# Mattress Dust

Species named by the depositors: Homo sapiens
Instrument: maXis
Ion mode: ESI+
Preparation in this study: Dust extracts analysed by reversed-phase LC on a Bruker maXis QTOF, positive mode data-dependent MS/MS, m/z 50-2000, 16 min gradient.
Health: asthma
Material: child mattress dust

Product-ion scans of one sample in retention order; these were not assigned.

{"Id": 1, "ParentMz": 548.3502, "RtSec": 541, "mz": [166.087, 545.396, 548.349], "intensity": [5, 4, 100]}

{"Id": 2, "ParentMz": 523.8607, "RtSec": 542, "mz": [133.086, 144.078, 177.111, 399.272, 419.223], "intensity": [100, 31, 27, 26, 31]}

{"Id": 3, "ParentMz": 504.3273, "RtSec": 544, "mz": [133.082, 177.109, 333.188, 481.255, 501.377, 501.816, 502.367, 504.326], "intensity": [4, 8, 4, 4, 4, 5, 6, 100]}

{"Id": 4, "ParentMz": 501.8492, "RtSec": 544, "mz": [133.085, 177.111, 289.157, 333.182], "intensity": [100, 31, 27, 24]}

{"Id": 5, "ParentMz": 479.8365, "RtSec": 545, "mz": [133.085, 144.075, 177.112, 289.161, 333.188], "intensity": [78, 69, 68, 53, 100]}

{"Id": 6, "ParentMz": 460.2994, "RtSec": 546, "mz": [437.223, 460.299], "intensity": [11, 100]}

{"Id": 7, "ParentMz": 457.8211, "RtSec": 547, "mz": [133.084, 144.073, 177.110, 377.211], "intensity": [34, 67, 100, 37]}

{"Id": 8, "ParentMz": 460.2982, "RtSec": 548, "mz": [457.291, 460.298], "intensity": [14, 100]}

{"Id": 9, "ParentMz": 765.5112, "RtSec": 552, "mz": [283.262], "intensity": [100]}

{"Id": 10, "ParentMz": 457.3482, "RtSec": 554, "mz": [352.357, 457.349], "intensity": [11, 100]}

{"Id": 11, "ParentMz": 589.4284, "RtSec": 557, "mz": [589.428], "intensity": [100]}

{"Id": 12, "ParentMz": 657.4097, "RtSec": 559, "mz": [133.086, 144.075, 166.090, 232.128, 283.261, 284.263, 333.187, 377.208, 621.398, 657.410], "intensity": [16, 9, 11, 6, 39, 7, 8, 7, 9, 100]}

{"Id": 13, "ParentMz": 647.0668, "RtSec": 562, "mz": [133.086, 144.077, 166.089, 177.110, 188.099, 221.133, 254.139, 333.189, 377.210, 471.334, 595.322, 613.383, 647.067], "intensity": [8, 14, 17, 7, 9, 7, 6, 10, 9, 7, 5, 9, 100]}

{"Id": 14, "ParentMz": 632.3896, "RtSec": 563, "mz": [133.087, 144.074, 166.086, 177.111, 188.100, 210.113, 232.128, 254.136, 283.259, 361.183, 377.208, 421.240, 632.391], "intensity": [11, 16, 15, 8, 11, 4, 11, 5, 4, 4, 6, 6, 100]}

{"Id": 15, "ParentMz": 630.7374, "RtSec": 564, "mz": [133.085, 144.077, 166.088, 177.111, 188.103, 210.116, 221.135, 276.157, 283.262, 333.188, 375.196, 377.220, 378.223, 419.226, 421.235], "intensity": [74, 100, 85, 84, 48, 55, 49, 24, 26, 44, 28, 72, 27, 24, 33]}

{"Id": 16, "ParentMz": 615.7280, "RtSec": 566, "mz": [133.085, 134.085, 144.075, 146.090, 166.089, 177.110, 188.103, 210.114, 221.137, 232.125, 333.187, 375.197, 377.215, 399.276, 421.239, 457.304, 569.317, 613.375], "intensity": [100, 50, 92, 49, 63, 57, 49, 49, 44, 46, 93, 30, 87, 33, 47, 28, 30, 46]}

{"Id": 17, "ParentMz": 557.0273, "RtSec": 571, "mz": [133.087, 144.077, 149.023, 166.089, 177.110, 188.101, 210.115, 221.141, 333.188, 377.214, 419.235, 421.241, 449.155], "intensity": [52, 58, 100, 59, 89, 57, 30, 22, 42, 79, 36, 28, 42]}

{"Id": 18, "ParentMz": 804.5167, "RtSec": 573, "mz": [117.091, 131.070, 133.086, 144.077, 166.090, 177.111, 188.103, 210.117, 221.143, 232.123, 243.115, 254.142, 289.164, 333.186, 377.215, 421.240, 422.249, 613.356, 657.367, 801.514, 802.026, 802.528, 804.516], "intensity": [2, 2, 7, 7, 6, 5, 3, 2, 2, 2, 2, 2, 2, 3, 3, 2, 2, 2, 2, 2, 3, 3, 100]}

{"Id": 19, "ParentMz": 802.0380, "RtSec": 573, "mz": [133.086, 144.079, 166.089, 169.195, 177.113, 188.103, 210.116, 221.141, 232.124, 300.224, 333.187, 357.334, 377.218, 378.215, 421.235, 802.034], "intensity": [100, 56, 64, 17, 70, 40, 27, 19, 29, 30, 48, 23, 35, 18, 17, 22]}

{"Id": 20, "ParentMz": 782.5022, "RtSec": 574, "mz": [111.116, 117.088, 133.086, 134.091, 144.077, 166.089, 177.112, 188.101, 210.114, 221.137, 225.258, 232.127, 254.143, 289.160, 300.729, 309.188, 313.317, 333.189, 334.188, 375.204, 377.215, 419.216, 421.238, 465.265, 745.432, 780.025, 780.525, 782.503], "intensity": [1, 1, 4, 1, 7, 5, 3, 2, 2, 2, 1, 1, 1, 2, 1, 1, 1, 3, 1, 2, 2, 2, 2, 1, 1, 2, 1, 100]}

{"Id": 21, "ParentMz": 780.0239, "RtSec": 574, "mz": [117.091, 133.085, 144.076, 166.089, 175.093, 177.112, 188.102, 210.115, 221.138, 232.130, 254.136, 265.170, 313.313, 331.168, 333.188, 344.258, 375.193, 377.214, 378.219, 385.257, 421.239, 441.325, 457.313, 463.246, 485.351, 639.354, 745.428, 780.022], "intensity": [11, 100, 66, 47, 15, 92, 28, 35, 27, 23, 16, 12, 13, 12, 28, 13, 21, 41, 13, 12, 15, 12, 15, 12, 11, 11, 15, 17]}

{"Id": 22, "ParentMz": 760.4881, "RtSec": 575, "mz": [111.117, 133.086, 144.075, 166.089, 177.110, 178.114, 188.101, 199.120, 210.115, 221.135, 222.140, 232.126, 243.123, 300.232, 333.187, 334.189, 344.255, 377.215, 378.217, 419.221, 421.241, 441.320, 458.317, 613.339, 657.362, 757.998, 758.508, 760.489], "intensity": [1, 5, 4, 3, 4, 1, 3, 1, 2, 1, 1, 2, 1, 1, 2, 1, 1, 2, 1, 1, 1, 1, 1, 1, 1, 2, 1, 100]}

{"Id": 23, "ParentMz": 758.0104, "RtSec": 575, "mz": [111.115, 117.094, 133.086, 144.076, 155.101, 161.112, 166.089, 175.094, 177.111, 188.102, 210.114, 221.139, 232.130, 265.162, 311.292, 331.171, 333.189, 344.249, 357.335, 377.212, 419.227, 421.240, 422.243, 441.311, 457.312, 529.379, 727.422, 745.419], "intensity": [14, 18, 100, 68, 15, 20, 69, 14, 91, 30, 27, 22, 18, 24, 21, 21, 35, 20, 19, 35, 21, 29, 15, 15, 18, 15, 17, 18]}

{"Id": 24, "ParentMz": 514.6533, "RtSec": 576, "mz": [133.088, 166.087, 177.111, 188.104, 333.190, 377.215, 421.238, 471.330, 512.989], "intensity": [69, 55, 78, 50, 65, 100, 49, 55, 100]}

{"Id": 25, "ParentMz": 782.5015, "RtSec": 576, "mz": [133.085, 134.088, 144.078, 177.114, 188.102, 221.138, 333.186, 377.214, 738.482, 738.998, 739.474, 779.545, 780.533, 782.499], "intensity": [7, 5, 6, 8, 4, 5, 4, 5, 8, 8, 6, 8, 6, 100]}

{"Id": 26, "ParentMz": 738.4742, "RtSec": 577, "mz": [111.115, 133.085, 144.077, 166.089, 177.111, 188.101, 199.090, 210.114, 221.135, 232.125, 333.189, 375.194, 377.215, 421.240, 428.303, 507.281, 701.389, 735.522, 735.991, 736.525, 738.475], "intensity": [1, 4, 4, 4, 4, 2, 1, 2, 2, 1, 2, 1, 3, 1, 1, 1, 1, 1, 1, 2, 100]}

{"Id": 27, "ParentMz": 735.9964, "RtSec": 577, "mz": [124.080, 133.086, 134.089, 144.076, 166.089, 177.110, 178.116, 188.102, 210.114, 221.136, 265.163, 289.161, 322.250, 333.186, 334.191, 377.212, 378.213, 399.273, 421.235, 427.297, 441.311, 471.330, 701.389, 734.113, 734.444], "intensity": [11, 100, 13, 73, 53, 68, 14, 35, 20, 21, 12, 19, 13, 42, 15, 43, 20, 17, 16, 12, 13, 15, 18, 11, 10]}

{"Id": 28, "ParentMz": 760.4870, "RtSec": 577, "mz": [133.084, 144.077, 166.091, 177.112, 188.103, 210.114, 254.137, 289.161, 322.242, 331.164, 333.182, 375.204, 378.218, 421.237, 716.437, 756.949, 757.987, 760.485], "intensity": [5, 5, 10, 9, 3, 4, 3, 3, 4, 3, 5, 2, 3, 4, 3, 3, 4, 100]}

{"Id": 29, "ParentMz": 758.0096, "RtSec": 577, "mz": [89.062, 117.090, 133.084, 135.098, 144.076, 161.115, 166.090, 177.111, 188.103, 232.128, 333.185, 377.218, 419.223, 421.242, 716.439, 717.466, 758.002], "intensity": [26, 31, 75, 25, 100, 23, 51, 57, 46, 51, 26, 30, 31, 41, 30, 24, 25]}

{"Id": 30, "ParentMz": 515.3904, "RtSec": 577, "mz": [378.212, 515.389], "intensity": [3, 100]}

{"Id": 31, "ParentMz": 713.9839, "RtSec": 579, "mz": [117.090, 124.080, 133.085, 144.076, 155.096, 161.115, 166.089, 177.111, 178.117, 188.101, 210.116, 221.137, 232.129, 254.142, 300.224, 333.188, 377.214, 378.219, 399.264, 419.223, 421.241, 683.380, 701.382], "intensity": [15, 16, 85, 88, 11, 15, 55, 100, 19, 39, 33, 37, 28, 22, 12, 25, 50, 13, 12, 11, 25, 14, 14]}

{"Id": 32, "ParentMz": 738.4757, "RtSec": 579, "mz": [133.085, 144.075, 166.089, 177.112, 178.113, 188.100, 221.137, 232.129, 289.162, 333.189, 377.215, 421.238, 694.447, 694.946, 701.400, 735.527, 735.978, 736.521, 738.475], "intensity": [6, 5, 4, 9, 2, 3, 3, 2, 2, 3, 1, 2, 1, 2, 3, 5, 1, 4, 100]}

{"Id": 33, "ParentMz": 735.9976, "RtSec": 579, "mz": [133.085, 144.076, 166.090, 177.111, 188.102, 221.137, 289.157, 311.294, 333.182, 375.202, 377.214, 378.220, 421.240, 441.322, 499.350, 694.939], "intensity": [100, 62, 68, 95, 70, 35, 33, 29, 55, 23, 34, 25, 29, 21, 20, 24]}

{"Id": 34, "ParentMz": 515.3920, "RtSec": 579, "mz": [514.652, 515.323, 515.391], "intensity": [4, 5, 100]}

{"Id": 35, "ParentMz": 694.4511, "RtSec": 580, "mz": [133.085, 144.077, 166.090, 177.112, 188.102, 210.116, 221.135, 322.239, 333.188, 375.198, 377.215, 419.222, 421.245, 427.303, 441.319, 443.296, 691.498, 692.499, 694.451], "intensity": [3, 4, 2, 3, 1, 1, 1, 1, 2, 1, 2, 1, 2, 1, 1, 1, 5, 5, 100]}

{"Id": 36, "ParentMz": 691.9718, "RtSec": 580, "mz": [102.069, 133.086, 144.076, 166.090, 177.111, 188.103, 210.117, 221.138, 232.129, 254.142, 289.158, 322.241, 331.174, 333.188, 375.200, 377.215, 419.231, 421.239, 443.300, 463.255, 471.325, 485.344, 657.377], "intensity": [12, 100, 72, 68, 92, 30, 19, 27, 13, 13, 13, 16, 12, 29, 17, 41, 13, 30, 15, 13, 14, 14, 12]}

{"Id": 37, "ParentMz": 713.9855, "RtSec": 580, "mz": [89.060, 122.065, 124.079, 133.086, 144.077, 155.103, 166.089, 177.112, 188.103, 199.127, 210.113, 221.139, 232.129, 265.160, 300.228, 305.164, 313.311, 333.187, 344.262, 377.215, 378.224, 420.234, 421.243, 429.280, 471.327, 701.388, 712.438], "intensity": [18, 20, 20, 72, 86, 27, 100, 97, 45, 18, 28, 30, 26, 22, 20, 22, 21, 38, 18, 54, 22, 17, 30, 19, 22, 22, 20]}

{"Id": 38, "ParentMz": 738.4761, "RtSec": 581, "mz": [166.090, 188.101, 377.225, 672.437, 672.928, 694.451, 694.949, 695.448, 695.943, 702.434, 735.526, 736.529, 738.473], "intensity": [8, 5, 5, 6, 6, 32, 13, 16, 6, 6, 58, 40, 100]}

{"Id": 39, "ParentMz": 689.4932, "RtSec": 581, "mz": [117.090, 122.063, 133.086, 144.077, 166.089, 177.112, 188.101, 210.114, 221.137, 225.259, 232.127, 254.141, 265.162, 289.159, 311.296, 322.236, 331.171, 333.187, 375.201, 377.215, 419.229, 421.241, 465.269, 471.326, 499.361, 529.378, 639.369, 657.367], "intensity": [12, 12, 90, 89, 52, 100, 51, 24, 57, 13, 28, 17, 17, 12, 18, 14, 13, 29, 17, 41, 15, 18, 14, 12, 13, 16, 16, 12]}

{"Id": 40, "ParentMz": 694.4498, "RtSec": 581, "mz": [133.086, 144.076, 166.090, 177.113, 188.103, 210.116, 221.141, 254.140, 289.161, 331.178, 333.189, 377.215, 419.227, 421.239, 443.298, 455.339, 485.342, 691.426, 691.498, 691.954, 692.504, 694.451], "intensity": [2, 3, 3, 2, 1, 1, 1, 1, 1, 1, 2, 2, 1, 1, 1, 1, 1, 1, 5, 1, 3, 100]}

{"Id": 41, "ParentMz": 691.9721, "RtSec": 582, "mz": [131.070, 133.085, 144.076, 166.089, 177.112, 188.101, 210.114, 221.138, 225.257, 265.164, 333.188, 334.197, 377.215, 378.220, 419.226, 421.238, 422.240, 457.315, 471.323, 485.347, 690.418], "intensity": [17, 90, 100, 48, 77, 48, 22, 40, 13, 18, 49, 12, 53, 15, 14, 14, 22, 18, 14, 12, 15]}

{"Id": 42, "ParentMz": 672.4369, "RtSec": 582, "mz": [133.086, 144.076, 166.090, 177.111, 188.103, 210.116, 221.138, 232.128, 289.161, 333.189, 377.214, 421.244, 669.936, 670.447, 672.437], "intensity": [2, 2, 2, 2, 1, 2, 1, 1, 1, 1, 1, 1, 1, 1, 100]}

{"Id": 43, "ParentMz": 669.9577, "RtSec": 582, "mz": [117.092, 133.086, 144.076, 161.117, 166.089, 177.112, 188.102, 210.115, 221.137, 232.127, 287.146, 309.189, 333.188, 377.214, 419.223, 421.239, 435.216, 441.318, 463.252, 501.347, 613.343, 657.371], "intensity": [12, 100, 79, 13, 65, 100, 47, 23, 22, 15, 12, 12, 28, 28, 18, 23, 13, 12, 16, 14, 17, 12]}

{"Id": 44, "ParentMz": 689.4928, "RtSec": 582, "mz": [133.086, 144.077, 166.089, 177.111, 178.115, 188.101, 199.126, 210.116, 221.138, 311.293, 322.243, 333.190, 349.186, 375.196, 377.213, 421.248, 457.316, 650.920], "intensity": [100, 38, 28, 76, 25, 47, 31, 29, 25, 42, 21, 54, 18, 21, 43, 28, 28, 26]}

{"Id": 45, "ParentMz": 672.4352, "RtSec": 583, "mz": [133.086, 144.076, 166.088, 177.111, 188.101, 210.117, 221.138, 311.291, 333.186, 375.202, 377.214, 419.222, 421.238, 657.366, 672.435], "intensity": [3, 2, 2, 2, 1, 1, 1, 1, 2, 1, 1, 1, 1, 1, 100]}

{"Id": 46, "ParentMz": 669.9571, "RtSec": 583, "mz": [133.085, 134.088, 144.075, 166.089, 177.111, 188.102, 210.115, 221.136, 232.127, 254.139, 289.160, 311.294, 333.189, 334.181, 377.215, 413.290, 419.221, 421.235, 442.325, 463.245, 471.328, 485.339, 569.302, 657.363], "intensity": [89, 21, 64, 52, 100, 51, 16, 41, 18, 24, 15, 14, 50, 12, 47, 13, 16, 28, 12, 16, 14, 13, 15, 14]}

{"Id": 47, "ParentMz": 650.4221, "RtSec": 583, "mz": [133.086, 144.075, 166.088, 177.110, 188.103, 221.139, 232.127, 333.186, 377.215, 378.218, 419.224, 421.239, 427.305, 441.317, 613.334, 647.469, 647.915, 648.473, 650.422], "intensity": [3, 3, 2, 2, 1, 1, 1, 1, 1, 1, 1, 1, 1, 1, 1, 7, 1, 5, 100]}

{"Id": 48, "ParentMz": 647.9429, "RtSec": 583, "mz": [124.079, 133.086, 144.076, 146.093, 166.088, 177.112, 188.101, 199.094, 210.113, 221.138, 232.130, 289.163, 305.153, 331.174, 333.190, 334.191, 377.214, 421.238, 485.346], "intensity": [15, 100, 88, 12, 52, 59, 30, 12, 21, 21, 20, 22, 11, 13, 47, 11, 54, 24, 17]}

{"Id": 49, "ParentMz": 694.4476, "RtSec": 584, "mz": [133.084, 144.076, 177.109, 650.416, 650.922, 651.428, 651.925, 668.380, 691.497, 692.498, 694.446], "intensity": [5, 5, 4, 10, 9, 5, 5, 4, 100, 72, 90]}

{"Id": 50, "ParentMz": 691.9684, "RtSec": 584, "mz": [133.085, 144.075, 166.088, 177.110, 188.102, 289.159, 421.241, 650.420, 650.919, 651.417, 658.391], "intensity": [39, 39, 43, 37, 25, 26, 26, 100, 80, 38, 26]}

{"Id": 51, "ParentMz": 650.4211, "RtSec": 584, "mz": [133.086, 144.076, 166.089, 175.094, 177.111, 188.102, 210.114, 221.137, 289.160, 333.187, 334.190, 377.212, 421.239, 613.339, 647.470, 648.474, 650.422], "intensity": [2, 2, 2, 1, 2, 1, 1, 1, 1, 1, 1, 1, 1, 1, 5, 3, 100]}
